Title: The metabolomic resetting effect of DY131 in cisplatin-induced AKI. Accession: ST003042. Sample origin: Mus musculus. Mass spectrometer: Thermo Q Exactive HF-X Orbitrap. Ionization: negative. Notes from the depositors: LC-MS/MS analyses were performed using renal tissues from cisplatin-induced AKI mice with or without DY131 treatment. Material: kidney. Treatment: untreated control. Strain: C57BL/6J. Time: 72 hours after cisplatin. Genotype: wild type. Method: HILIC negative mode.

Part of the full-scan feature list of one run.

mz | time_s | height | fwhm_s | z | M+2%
125.034 | 292 | 3.5e4 | 22 | - | -
137.034 | 293 | 4.9e4 | 6 | - | -
240.160 | 293 | 2.3e4 | 6 | - | -
316.116 | 294 | 4.6e4 | 5 | - | -
150.055 | 294 | 3.5e4 | 14 | - | -
233.154 | 294 | 2.7e4 | 20 | - | -
131.993 | 295 | 2.0e5 | 5 | - | -
120.011 | 295 | 1.8e5 | 9 | - | -
190.994 | 295 | 5.0e4 | 7 | - | -
327.181 | 295 | 5.0e4 | 11 | - | -
172.957 | 295 | 4.3e4 | 8 | - | -
78.958 | 295 | 3.9e4 | 4 | - | -
163.024 | 295 | 2.9e4 | 11 | - | -
284.267 | 295 | 2.1e4 | 20 | - | -
283.077 | 295 | 5.3e4 | 4 | - | -
145.007 | 295 | 3.7e4 | 4 | - | -
194.045 | 295 | 2.8e4 | 5 | - | -
236.991 | 295 | 2.2e4 | 5 | - | -
172.060 | 296 | 3.2e4 | 32 | - | -
160.910 | 296 | 2.5e4 | 17 | - | -
191.978 | 296 | 1.9e4 | 11 | - | -
123.901 | 297 | 2.2e5 | 21 | - | -
312.080 | 297 | 1.4e4 | 7 | - | -
160.060 | 298 | 1.2e5 | 18 | - | -
314.064 | 298 | 1.3e4 | 11 | - | -
127.896 | 299 | 4.0e4 | 21 | - | -
132.867 | 299 | 3.7e4 | 19 | - | -
370.080 | 299 | 2.4e4 | 4 | - | -
226.083 | 300 | 6.3e4 | 11 | - | -
341.083 | 300 | 3.0e4 | 14 | - | -
86.006 | 300 | 2.4e4 | 11 | - | -
134.864 | 300 | 2.1e4 | 14 | - | -
226.996 | 300 | 1.4e4 | 6 | - | -
311.077 | 301 | 7.4e4 | 22 | - | -
197.042 | 301 | 5.8e4 | 14 | - | -
143.070 | 301 | 5.2e4 | 40 | - | -
137.023 | 301 | 4.1e4 | 16 | - | -
187.097 | 301 | 3.8e4 | 29 | - | -
254.015 | 301 | 3.4e4 | 16 | - | -
145.049 | 301 | 2.9e4 | 13 | - | -
238.021 | 301 | 1.6e4 | 6 | - | -
329.087 | 301 | 1.1e4 | 8 | - | -
156.990 | 302 | 1.9e5 | 47 | - | -
181.047 | 302 | 1.4e5 | 5 | - | -
203.022 | 302 | 9.0e4 | 22 | - | -
259.129 | 302 | 7.4e4 | 5 | - | -
127.014 | 302 | 6.5e4 | 45 | - | -
229.118 | 302 | 5.3e4 | 5 | - | -
297.243 | 302 | 3.0e4 | 16 | - | -
244.043 | 302 | 2.6e4 | 4 | - | -
173.081 | 302 | 2.2e4 | 7 | - | -
209.066 | 302 | 2.0e4 | 11 | - | -
335.134 | 303 | 1.5e4 | 10 | - | -
235.973 | 303 | 1.4e4 | 17 | - | -
299.073 | 304 | 1.1e5 | 8 | - | -
125.899 | 304 | 8.6e4 | 20 | - | -
272.062 | 305 | 1.3e5 | 12 | - | -
374.992 | 305 | 3.9e4 | 14 | - | -
174.991 | 306 | 1.0e5 | 25 | - | -
215.103 | 306 | 9.2e4 | 5 | - | -
245.042 | 306 | 7.7e4 | 14 | - | -
100.003 | 306 | 3.2e4 | 19 | - | -
243.098 | 306 | 2.5e4 | 6 | - | -
169.061 | 306 | 1.6e4 | 6 | - | -
267.073 | 307 | 2.3e5 | 4 | - | -
247.040 | 307 | 3.6e4 | 13 | - | -
192.958 | 307 | 2.4e4 | 11 | - | -
274.051 | 307 | 1.8e4 | 6 | - | -
112.998 | 308 | 6.7e4 | 5 | - | -
95.024 | 308 | 6.3e4 | 7 | - | -
187.108 | 308 | 6.1e4 | 4 | - | -
102.018 | 308 | 1.7e5 | 8 | - | -
139.025 | 308 | 4.6e4 | 9 | - | -
154.036 | 308 | 4.4e4 | 16 | - | -
343.099 | 308 | 2.3e4 | 7 | - | -
82.029 | 308 | 1.3e4 | 8 | - | -
146.965 | 309 | 2.4e5 | 14 | - | -
230.046 | 309 | 4.2e4 | 7 | - | -
226.995 | 309 | 2.3e4 | 4 | - | -
269.212 | 309 | 2.2e4 | 19 | - | -
244.066 | 310 | 1.2e5 | 4 | - | -
157.122 | 310 | 6.2e4 | 6 | - | -
183.004 | 310 | 1.6e4 | 10 | - | -
306.033 | 311 | 9.6e4 | 7 | - | -
202.025 | 311 | 8.1e4 | 28 | - | -
137.035 | 311 | 7.7e4 | 4 | - | -
147.065 | 311 | 7.4e4 | 7 | - | -
416.192 | 311 | 4.4e4 | 4 | - | -
315.080 | 311 | 4.2e4 | 4 | - | -
290.055 | 311 | 3.1e4 | 6 | - | -
388.035 | 311 | 2.7e4 | 5 | - | -
88.003 | 312 | 1.7e5 | 10 | - | -
253.119 | 312 | 5.6e4 | 4 | - | -
299.005 | 312 | 5.2e4 | 4 | - | -
190.036 | 312 | 4.1e4 | 8 | - | -
82.953 | 312 | 3.4e4 | 5 | - | -
144.029 | 313 | 2.5e5 | 6 | - | -
328.106 | 313 | 1.8e5 | 5 | - | -
122.975 | 313 | 1.5e5 | 19 | - | -
366.108 | 313 | 1.3e5 | 4 | - | -
